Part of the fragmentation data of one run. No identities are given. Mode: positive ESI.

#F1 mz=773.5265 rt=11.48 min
226.9569 84
430.9083 95
497.3078 260
498.3121 85
517.2803 258
551.3242 74
636.4171 95
770.5703 115
771.6138 188
773.5183 999

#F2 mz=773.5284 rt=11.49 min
147.1162 356
226.9534 821
494.5605 310
497.3061 999
498.9021 422
517.2762 929
518.2804 352
522.6087 328
770.6022 380
771.6030 450

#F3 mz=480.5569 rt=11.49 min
156.1714 57
254.2506 58
254.2855 61
257.2680 61
439.1148 61
441.1120 62
460.4691 64
461.8282 61
478.4203 57
480.5505 999

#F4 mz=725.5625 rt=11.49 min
145.1098 70
229.1191 66
319.2059 68
365.7324 81
420.8812 117
591.5004 67
685.4382 123
686.4354 142
723.5355 66
725.5525 999

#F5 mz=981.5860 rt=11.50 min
659.3604 130
660.4365 115
751.5231 174
913.5839 999
914.5916 606
914.6898 117
915.5959 138
977.6797 174
978.6702 164
979.6806 280

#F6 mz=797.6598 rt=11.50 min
194.9989 112
495.2743 127
496.2805 138
569.2333 114
726.5643 150
728.5065 90
793.5547 999
794.5566 575
794.6713 96
795.5557 170

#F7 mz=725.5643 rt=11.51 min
203.0526 382
321.1654 401
371.2149 530
684.4194 617
685.4337 999
686.4313 672
721.4744 506
723.4897 543
723.5439 432
723.6061 426

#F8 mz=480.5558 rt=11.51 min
116.0610 899
227.9578 999
242.2815 919
256.3051 919
263.1272 839
347.2121 939
369.1891 879
396.9671 899
441.1206 839
462.5216 859

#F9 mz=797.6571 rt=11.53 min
246.1237 88
660.4145 95
725.5521 282
726.5518 157
793.5509 999
793.6776 134
794.5588 799
794.6957 94
795.5723 241
797.6478 447

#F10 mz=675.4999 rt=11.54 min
91.0567 97
115.0855 97
407.2928 93
421.2653 183
435.2792 127
588.4592 278
591.8746 97
636.4274 181
673.4971 95
675.4907 999

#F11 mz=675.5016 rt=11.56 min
348.2498 480
435.2849 999
436.2856 331
588.4612 835
589.4650 583
590.4608 316
636.4147 320
673.4717 316
673.5412 291
673.5803 526

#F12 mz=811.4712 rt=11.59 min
329.0221 105
555.2188 133
808.5388 134
808.6796 203
809.4475 213
809.5252 98
809.5625 104
809.6281 117
809.6802 155
811.4619 999

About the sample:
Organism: Cyanobacteria
Instrument: maXis
Preparation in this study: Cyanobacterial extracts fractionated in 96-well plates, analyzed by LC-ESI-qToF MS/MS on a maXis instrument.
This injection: method: LC-ESI-qToF MS/MS, maXis
Title: Cyanobacteria
